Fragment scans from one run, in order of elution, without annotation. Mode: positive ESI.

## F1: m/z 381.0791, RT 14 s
mass,abundance
365.1006,14
381.0800,999

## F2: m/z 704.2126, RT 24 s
mass,abundance
163.0607,106
325.1136,40
362.0968,228
365.1058,999
366.1099,66

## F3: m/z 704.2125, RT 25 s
mass,abundance
145.0493,43
163.0603,102
325.1142,43
362.0972,228
365.1053,999
366.1090,61

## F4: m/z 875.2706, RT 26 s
mass,abundance
353.0924,51
362.0968,999
363.1004,69
533.1553,111
533.6606,45

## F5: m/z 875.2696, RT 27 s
mass,abundance
353.0912,51
362.0970,999
363.0988,95
533.1542,117

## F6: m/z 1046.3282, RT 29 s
mass,abundance
163.0586,43
325.1155,41
343.1232,48
362.0969,999
363.0990,89
365.1050,223
533.1543,412
533.6576,163
534.1595,56

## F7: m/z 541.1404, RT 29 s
mass,abundance
91.0405,102
127.0399,86
127.0526,83
145.0487,208
163.0629,211
198.9690,212
199.1072,88
208.0405,79
218.9756,78
228.9772,134
234.9892,233
240.9805,83
271.0485,139
275.0152,79
277.0012,999
277.9998,148
279.0063,118
289.0029,156
293.0234,85
295.0088,236
301.0060,128
307.0086,227
319.0155,78
320.0148,112
321.0313,135
335.0221,83
337.0222,351
339.0120,78
349.0171,109
361.0767,231
370.0799,130
379.0345,434
397.0469,540
415.0419,99
439.0501,100
457.0568,95

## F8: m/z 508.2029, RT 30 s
mass,abundance
103.0508,48
120.0810,999
121.0901,50
127.0433,43
131.0469,52
138.0558,46
145.0478,109
149.0634,51
163.0600,65
166.0871,578
167.0906,74
264.0722,96
272.0618,41
281.0753,59
365.1045,377

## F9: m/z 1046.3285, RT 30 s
mass,abundance
325.1125,57
343.1245,44
362.0964,999
363.0977,91
365.1040,172
533.1544,380
533.6536,153
534.1560,52

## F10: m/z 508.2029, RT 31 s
mass,abundance
91.0435,57
120.0810,999
127.0378,60
138.0516,48
145.0514,125
166.0861,627
182.0388,49
182.9940,42
184.0293,43
185.0968,45
191.0402,84
203.0130,48
208.9863,45
209.0427,46
234.0566,49
257.0500,49
262.0371,47
263.0596,86
264.0606,42
272.0573,43
365.1031,336
366.1117,65
386.0374,47
435.1529,52

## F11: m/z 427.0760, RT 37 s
mass,abundance
125.0018,73
152.1137,56
158.9937,93
159.0854,45
161.0253,48
170.9919,70
173.0006,70
177.0036,74
182.0335,50
182.9946,53
183.0504,67
186.9494,60
189.0079,152
193.0073,57
194.9969,131
195.0331,52
201.0074,181
202.0104,86
207.0156,131
219.0177,165
221.0185,83
237.0315,129
238.0267,44
249.0624,44
255.0363,45
261.0260,535
262.0354,208
263.0651,68
272.0637,49
279.0390,999
280.0397,193
281.0676,55
297.0490,80
337.1887,45

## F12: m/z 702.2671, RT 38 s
mass,abundance
145.0489,97
163.0603,334
263.0612,50
272.0662,60
281.0714,73
325.1103,150
343.1228,47
344.0905,50
353.0930,149
362.0966,999
363.0999,76
365.1075,151

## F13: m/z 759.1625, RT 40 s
mass,abundance
220.1219,58
253.0387,85
261.0261,389
262.0293,99
266.9530,59
271.0034,54
279.0408,583
302.0853,67
321.0510,999
322.0492,85
353.0889,106
358.9972,139
362.0972,131
381.0771,54
393.0666,90
417.0451,346
418.0276,56
418.0514,93
422.9970,54
435.0564,421
436.0549,112
437.0577,132
441.0852,104
444.0674,70
483.1007,901
483.1631,68
484.1082,139
492.1010,106
504.4946,71
543.1235,90
562.9613,57
584.1083,71
595.9586,79
603.1467,756
723.1815,124

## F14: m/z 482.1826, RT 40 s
mass,abundance
123.0042,78
135.0430,59
140.0687,999
141.0706,79
189.0022,57
199.9817,71
205.0267,96
207.0688,53
225.0318,60
229.0267,82
230.0313,61
256.9781,66
261.0269,141
274.9824,71
285.0338,56
349.0693,57
362.0995,65
365.1113,123

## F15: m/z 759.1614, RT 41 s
mass,abundance
163.0558,65
170.9970,43
181.0096,46
245.0616,94
261.0271,229
279.0380,479
280.0401,99
281.0373,69
321.0492,417
322.0563,47
333.0396,48
362.0973,103
365.0176,52
365.1239,45
370.1221,60
381.0738,195
391.0171,48
393.0788,92
417.0477,281
418.0500,83
419.0273,95
435.0611,422
437.0581,236
444.0734,47
460.2281,53
463.7714,50
466.9803,60
474.0894,45
483.1037,999
484.1093,186
485.0432,46
568.0525,47
603.1427,466
604.1429,111
605.1477,61
666.0859,67

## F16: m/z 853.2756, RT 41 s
mass,abundance
138.0541,88
204.0855,113
362.0982,82
365.1057,139
366.1390,61
508.1559,60
511.1631,999
512.1633,241
513.1870,68

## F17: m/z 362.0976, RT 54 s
mass,abundance
97.0250,465
105.0330,317
122.0096,498
144.0252,715
159.0147,485
161.0217,682
163.0618,345
170.0864,407
179.0372,432
182.0336,938
185.0452,415
200.0354,329
201.0043,358
207.9850,345
213.0051,682
219.0203,555
261.0328,703
273.9484,341
279.0380,900
305.0830,999
313.2047,386
321.0479,370
337.1029,341

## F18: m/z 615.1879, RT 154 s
mass,abundance
301.0768,121
337.1044,999
338.1110,144

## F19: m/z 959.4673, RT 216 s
mass,abundance
183.1490,258
189.1250,80
211.1455,164
286.1763,999
287.1781,136
385.2456,46
858.4030,77
858.9036,43

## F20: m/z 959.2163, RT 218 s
mass,abundance
183.1490,232
189.1211,46
211.1427,257
286.1763,999
287.1801,162
385.2458,62
858.4000,74

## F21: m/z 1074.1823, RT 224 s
mass,abundance
183.1499,81
185.1396,41
189.1214,66
197.1254,75
211.1409,87
244.0952,124
286.1758,999
287.1801,241
288.1829,61
302.1794,41
365.7147,40
463.7367,43
678.8976,40
686.4020,53
717.2810,59
766.3650,51
845.3803,90
846.0930,53
896.0576,56
902.7289,48
939.7687,44
940.0916,108
940.4391,97
967.7900,45
979.1223,55
979.8024,46

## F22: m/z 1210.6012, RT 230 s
mass,abundance
145.1035,79
157.0483,64
183.1487,145
184.1655,68
211.1453,170
251.1619,62
286.1757,999
287.1808,135
333.0576,236
334.0650,67
355.3245,62
365.1203,60
385.2414,183
386.2443,100
516.2756,60
660.8425,73
702.8505,101
737.4062,62
775.3496,60
811.8983,90
818.8788,71
819.9332,79
844.8953,60
912.4598,62
950.3762,60
952.4411,123
961.9380,110
1009.4692,109
1009.9742,68
1011.9823,60
1059.6195,63
1067.5369,81
1068.0044,88
1068.5311,236
1082.8506,67
1124.9666,67

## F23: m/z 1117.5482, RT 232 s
mass,abundance
157.0691,49
183.1516,108
184.1407,54
211.1461,102
286.1758,999
287.1831,65
288.1836,58
311.0991,50
333.0600,250
347.1137,46
355.0422,104
383.2264,80
401.2375,51
423.0219,56
643.0510,44
649.0095,53
706.8295,60
716.2974,59
774.8552,46
818.3743,78
850.3699,60
854.8873,44
872.4401,52
894.4346,44
915.9338,124
916.4212,44
916.9302,53
918.9214,51
925.9434,44
957.4445,52
966.4728,71
974.4573,137
975.4761,66
1005.3726,44
1114.5654,49
1117.5452,81

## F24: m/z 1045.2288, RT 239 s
mass,abundance
132.0742,261
169.1349,249
197.1287,318
243.1098,999
252.1074,204
280.1663,273
298.1737,273
315.2032,345
355.1277,220
360.1952,286
372.1512,864
408.2187,229
415.2572,277
426.2328,378
427.2377,208
448.2284,209
485.2357,569
486.2354,202
572.3268,322
577.3097,216
644.8305,274
645.3386,237
666.3622,212
687.3889,284
701.3771,389
702.3828,205
782.9074,391
783.4202,301
784.9372,414
785.4319,214
826.4539,267
862.4814,488
863.4824,218
866.9705,250
977.5283,213
996.0132,236

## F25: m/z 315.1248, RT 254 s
mass,abundance
105.0343,457
145.0094,57
147.1204,67
149.0599,999
150.0652,121
150.9432,74
151.0593,71
156.9559,68
158.9272,77
167.9858,55
184.9403,68
202.0280,73
205.0709,66
210.8940,72
214.9148,86
219.9569,66
221.0682,68
240.9335,58
242.0777,66
244.0947,58
244.9550,82
275.1492,73
278.0381,55
278.8348,78
286.1023,55
289.0945,57

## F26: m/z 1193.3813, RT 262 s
mass,abundance
126.0524,121
138.0552,656
139.0559,103
143.1271,92
144.0620,126
168.0645,736
169.0663,145
169.1309,76
186.0768,672
186.1762,74
197.1267,63
204.0872,999
205.0860,90
215.1372,75
325.1856,90
366.1391,851
367.1421,185
368.1452,60
396.2211,171
397.2303,191
415.2494,67
567.3181,90
569.2258,71
622.4036,63
679.4116,121
731.2849,128
786.4748,60
792.4877,87
806.3205,92
806.5212,60
844.8527,63
862.4893,88
905.0303,68
1011.0690,84
1115.8163,74
1155.6603,64

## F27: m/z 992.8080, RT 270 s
mass,abundance
136.0759,349
169.1335,585
183.1485,542
197.1290,999
205.1182,534
211.1439,469
230.1133,451
252.1084,390
280.1644,741
282.1788,507
298.1778,513
325.1878,450
365.2066,290
396.2237,360
408.2216,401
426.2359,402
448.2262,335
495.2938,560
509.3062,288
519.2691,270
572.3322,502
572.8315,437
603.3465,416
603.8434,236
608.3742,458
659.8875,249
666.3657,242
716.4335,230
721.4561,450
729.4004,531
730.4035,246
834.5433,236
862.4761,589
863.4763,286
933.5157,297
939.5378,268

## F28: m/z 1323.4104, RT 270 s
mass,abundance
169.1354,191
197.1306,286
280.1649,66
296.1985,74
313.1838,125
325.1884,250
326.1862,99
396.2248,161
415.2603,80
424.2576,320
426.2277,78
448.2302,110
495.2926,367
496.2957,64
509.3084,169
608.3749,224
609.3682,65
616.3683,69
622.3940,188
666.3676,75
693.4626,70
721.4637,223
722.4626,151
735.4914,68
834.5468,187
835.5400,107
862.4756,190
948.5917,76
1062.0978,70
1143.6526,109
1145.6577,65
1185.3291,86
1199.6929,77
1200.6714,67
1317.7279,123
1323.4177,999

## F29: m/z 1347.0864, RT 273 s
mass,abundance
143.1209,194
169.1337,339
197.1295,350
200.1038,170
252.1093,111
268.1683,231
298.1766,128
325.1843,999
367.2355,156
396.2242,635
397.2259,165
426.2324,141
481.3166,165
495.2967,213
509.3076,571
510.3115,138
566.3308,406
622.3896,415
679.4119,414
735.4847,155
784.9458,206
785.4420,167
792.4988,331
862.4734,286
863.4742,182
905.5847,213
906.6074,132
933.5098,142
1143.6553,137
1144.6505,183
1212.6379,182
1235.6967,140
1290.0244,180
1290.3928,260
1290.7280,245
1347.0945,564

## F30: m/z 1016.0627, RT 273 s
mass,abundance
143.1180,360
169.1329,571
171.1120,353
197.1289,440
205.1205,335
211.1434,335
230.1120,198
268.1641,253
280.1706,205
282.1797,260
315.2018,163
325.1862,999
396.2213,940
415.2554,192
426.2408,233
448.2358,202
456.2795,249
467.2518,174
470.2745,180
509.3062,366
519.2690,183
566.3320,212
572.3265,410
580.3469,236
622.3912,477
623.4019,161
666.3563,276
679.4138,175
729.3991,260
730.4026,346
862.4717,451
933.5168,185
973.2829,284
973.5366,275
974.0449,168
977.5254,200

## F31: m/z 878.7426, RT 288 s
mass,abundance
155.1154,287
169.1352,144
183.1406,109
197.1316,278
198.1242,142
203.1219,999
211.1460,344
212.1381,99
217.1350,172
226.1213,220
231.1151,271
245.1277,136
268.1269,113
294.1804,104
310.2109,204
326.2097,178
339.2043,140
353.2148,146
357.1800,97
397.2464,131
399.2207,109
405.2810,146
418.7649,306
419.7635,111
439.3021,94
507.2199,330
525.3463,118
540.8206,112
601.9626,97
723.4362,157
800.9409,114
808.5427,96
815.7767,211
816.1101,160
836.5200,221
837.5355,167

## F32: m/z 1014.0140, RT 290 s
mass,abundance
115.0844,139
183.1491,298
197.1292,216
211.1421,286
212.1384,183
226.1168,999
226.1598,150
227.1220,144
323.1716,294
327.1724,162
339.2029,176
354.1813,197
408.2620,191
414.2233,138
426.2346,149
448.2207,141
453.2486,346
470.2406,197
476.7725,152
511.2908,277
552.3147,190
572.3333,138
572.8259,180
596.3682,223
598.3013,154
604.3140,163
624.3754,325
625.3627,159
648.4402,155
686.8698,150
696.4100,152
697.3671,267
703.4092,150
862.4686,139
889.5149,143
952.5325,145

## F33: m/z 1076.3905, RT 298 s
mass,abundance
138.0552,532
168.0630,410
183.1476,480
204.0871,468
211.1427,783
217.1360,153
226.1200,999
227.1213,650
242.1612,162
245.1253,137
274.0855,189
292.0986,156
309.1545,139
323.1716,400
354.1743,430
366.1402,356
422.2384,187
436.2571,257
452.3000,198
470.2350,169
484.7823,224
511.2840,298
578.3113,183
599.3208,156
624.3829,307
640.3710,215
640.8793,162
663.4306,159
697.3571,135
729.3998,154
763.4391,148
890.5349,140
893.4762,206
903.5012,135
913.2538,135
1060.6256,142

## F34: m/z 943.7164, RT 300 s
mass,abundance
110.0726,124
115.0853,141
129.1037,128
169.1318,135
183.1490,522
197.1307,189
198.1255,185
204.0848,162
211.1442,460
217.1335,117
226.1185,999
227.1191,125
245.1285,132
257.1265,115
323.1710,369
325.1884,139
327.1620,154
339.2023,124
354.1778,343
366.1413,138
436.2538,240
453.2438,158
470.2416,144
507.2281,163
511.2879,164
533.3080,125
598.3067,192
624.3735,279
625.3746,119
626.3804,137
631.3782,114
640.3764,212
640.8815,187
641.3813,129
697.3685,186
862.4732,113

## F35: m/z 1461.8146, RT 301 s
mass,abundance
183.1522,289
198.1236,135
211.1445,182
212.1001,93
226.1177,999
226.1546,105
257.1275,126
309.1576,93
323.1748,208
324.1738,135
327.1688,132
339.2025,105
342.1813,88
356.1901,111
408.2658,160
436.2569,602
437.2627,172
440.2423,99
470.2369,190
493.2759,197
511.2855,322
512.2914,128
598.3056,212
624.3667,307
625.3671,154
640.3782,126
697.3743,108
834.4988,93
1059.6396,130
1060.6251,136
1143.6375,102
1190.1810,92
1190.4097,90
1190.6754,123
1407.7874,158
1408.0145,92

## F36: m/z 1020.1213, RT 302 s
mass,abundance
101.0705,143
126.0511,125
136.0745,167
169.1314,145
183.1492,524
186.0768,106
197.1280,192
198.1243,248
211.1424,491
212.1485,132
226.1191,999
227.1178,194
243.1450,118
245.1272,120
282.1823,130
323.1738,199
327.1666,171
339.2005,154
340.1592,170
354.1748,199
366.1375,152
415.2564,112
436.2576,339
437.2556,116
507.2285,140
511.2867,151
550.3140,129
552.3071,104
598.3065,218
599.3038,128
620.3588,109
624.3651,155
624.3977,105
625.3711,106
640.3807,198
889.5509,155

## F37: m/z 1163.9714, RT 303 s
mass,abundance
110.0719,107
183.1505,383
197.1283,134
198.1244,164
211.1445,342
226.1190,999
227.1208,130
257.1241,106
309.1580,151
323.1719,330
327.1655,223
339.2059,112
342.1849,125
354.1812,218
436.2543,403
452.2848,124
453.2478,116
470.2441,221
484.7887,152
511.2848,304
598.3051,188
624.3690,215
640.3792,282
640.8858,237
697.3657,144
753.4447,127
862.4786,114
893.4951,129
946.5374,141
955.7820,109
1015.8271,109
1016.0739,148
1016.3276,119
1059.6210,238
1060.6167,105
1143.6460,136

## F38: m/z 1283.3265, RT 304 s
mass,abundance
86.0973,106
183.1494,399
198.1268,109
211.1443,404
212.1436,118
226.1188,999
226.1527,147
227.1243,149
309.1553,139
323.1743,241
327.1742,172
339.2052,129
356.1931,115
388.1674,153
436.2545,638
437.2545,114
440.2508,210
470.2425,135
511.2895,278
533.3118,130
598.3015,224
624.3698,243
625.3766,162
626.8792,123
640.3778,188
640.8793,165
641.3811,123
721.4243,125
753.4435,144
834.5073,110
893.9857,115
905.4796,134
1016.3285,115
1059.6163,243
1060.6138,140
1143.6475,134

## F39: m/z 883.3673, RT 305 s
mass,abundance
86.0978,84
101.0716,95
115.0855,151
129.1018,119
136.0744,77
169.1325,165
183.1492,416
198.1254,296
200.1391,80
211.1432,467
212.1417,78
217.1357,124
226.1187,999
226.1530,121
227.1042,77
227.1202,94
233.1247,98
242.1510,101
245.1287,142
257.1207,154
268.1625,82
323.1699,230
327.1648,90
339.2004,120
341.1803,185
354.1748,90
408.2574,91
436.2530,119
453.2491,86
507.2249,186
511.2835,118
565.3176,82
624.3698,107
640.3805,119
640.8796,78
697.3698,85

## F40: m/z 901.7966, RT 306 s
mass,abundance
86.0987,108
110.0716,254
115.0880,213
155.1176,240
169.1329,267
183.1490,509
197.1281,211
198.1233,235
203.1215,254
211.1442,405
212.1461,189
217.1357,172
226.1190,999
226.1542,185
227.1225,155
233.1277,127
252.1084,148
257.1231,110
280.1671,136
295.1787,129
309.1564,107
323.1719,300
327.1651,182
354.1763,258
396.2222,120
436.2575,173
438.3071,131
453.2449,133
507.2266,186
511.2887,142
525.3368,113
598.3046,132
604.3352,116
624.3702,240
697.3678,184
836.5317,107

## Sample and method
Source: Homo sapiens
Acquired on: maXis
Study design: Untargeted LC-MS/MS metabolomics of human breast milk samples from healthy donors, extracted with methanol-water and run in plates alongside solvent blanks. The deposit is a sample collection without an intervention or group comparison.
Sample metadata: method: positive ESI, C18 RP-UPLC, maXis Impact, 10 uL injection; clinical group: healthy; material: breast milk; extract: methanol-water (4:1)
